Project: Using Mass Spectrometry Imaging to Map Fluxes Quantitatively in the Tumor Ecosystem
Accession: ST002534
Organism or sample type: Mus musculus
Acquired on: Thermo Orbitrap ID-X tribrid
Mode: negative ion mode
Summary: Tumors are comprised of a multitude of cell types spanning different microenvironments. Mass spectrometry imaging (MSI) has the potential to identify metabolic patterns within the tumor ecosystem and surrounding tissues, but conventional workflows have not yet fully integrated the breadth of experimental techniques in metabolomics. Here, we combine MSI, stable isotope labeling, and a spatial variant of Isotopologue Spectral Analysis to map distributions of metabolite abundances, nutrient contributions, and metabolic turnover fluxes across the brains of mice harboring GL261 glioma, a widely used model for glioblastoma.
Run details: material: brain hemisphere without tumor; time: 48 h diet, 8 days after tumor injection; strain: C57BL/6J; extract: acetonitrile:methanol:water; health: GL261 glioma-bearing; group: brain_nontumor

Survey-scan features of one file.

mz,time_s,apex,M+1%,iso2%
261.253,45,2.6e5,-,-
268.277,45,2.2e5,-,-
262.257,45,2.1e5,-,-
309.171,45,1.6e5,22,-
271.287,45,1.3e5,-,-
260.250,45,1.3e5,-,-
269.249,45,1.2e5,-,-
301.238,45,1.1e5,-,-
241.217,45,9.2e4,-,-
248.080,45,8.6e4,26,-
303.220,45,7.3e4,-,-
103.039,45,5.5e4,-,-
284.258,45,5.1e4,-,-
73.294,45,4.5e4,-,-
173.497,45,4.5e4,-,-
277.218,45,4.2e4,-,-
290.279,45,3.7e4,-,-
221.155,46,1.1e6,14,-
199.170,46,5.8e5,13,-
213.186,46,3.1e5,12,-
790.540,46,2.7e5,44,-
227.202,46,2.6e5,13,-
220.147,46,2.1e5,-,-
185.155,46,1.9e5,16,-
171.137,46,1.6e5,-,-
766.539,46,1.5e5,56,16
746.512,46,1.5e5,64,-
774.544,46,1.4e5,57,-
157.121,46,1.1e5,-,-
748.527,46,9.7e4,22,-
285.222,46,9.3e4,-,-
762.507,46,8.3e4,45,-
772.528,46,7.2e4,65,-
765.521,46,5.3e4,-,-
750.544,46,5.2e4,-,-
722.512,46,4.1e4,-,-
793.548,46,3.9e4,-,-
764.521,46,3.6e4,-,-
820.569,48,2.1e5,44,19
173.118,48,8.6e4,-,-
157.129,48,6.8e4,-,-
169.123,48,6.5e4,-,-
157.119,48,6.4e4,-,-
794.555,48,6.1e4,73,-
568.267,48,5.9e4,-,-
183.139,48,5.6e4,-,-
336.327,48,4.9e4,-,-
187.134,48,4.6e4,-,-
203.129,48,4.0e4,-,-
823.579,48,3.8e4,56,-
848.599,48,3.8e4,64,-
159.127,48,3.6e4,-,-
159.130,48,3.6e4,-,-
144.111,50,1.5e5,-,-
205.160,50,7.8e4,10,-
157.128,50,5.2e4,-,-
201.047,50,5.1e4,-,-
177.092,50,4.8e4,-,-
103.040,51,5.4e5,4,-
163.076,51,1.2e5,-,-
185.118,51,7.9e4,-,-
159.103,51,6.6e4,-,-
166.054,51,3.9e4,-,-
76.970,53,2.0e5,-,-
91.022,53,1.8e5,2,-
145.087,53,1.4e5,-,-
242.176,53,1.1e5,-,-
175.098,53,5.8e4,-,-
89.024,53,5.2e4,-,-
183.103,53,4.1e4,-,-
459.202,53,3.7e4,-,-
163.076,55,7.1e5,10,-
201.047,55,1.0e5,-,-
157.087,55,6.1e4,-,-
243.045,55,4.6e4,-,-
313.119,55,4.1e4,-,-
217.042,56,1.6e6,13,-
112.986,56,1.5e5,-,-
173.118,56,8.8e4,-,-
174.059,56,4.1e4,-,-
227.129,56,3.6e4,-,-
187.098,58,1.1e6,10,1
191.129,58,6.7e4,10,-
94.981,60,4.3e5,-,-
173.082,60,1.5e5,9,-
556.325,60,1.2e5,25,-
482.254,60,1.0e5,51,-
147.085,60,9.2e4,-,-
187.095,60,8.8e4,-,-
89.024,60,7.8e4,-,-
524.279,60,6.1e4,29,9
582.341,60,5.0e4,31,-
500.278,60,3.5e4,30,-
103.040,61,6.4e5,8,-
483.759,61,3.5e4,39,-
129.056,63,5.7e4,-,-
121.028,63,5.0e4,-,-
78.959,65,3.5e4,-,-
92.034,67,1.5e5,-,-
91.031,68,1.4e5,-,-
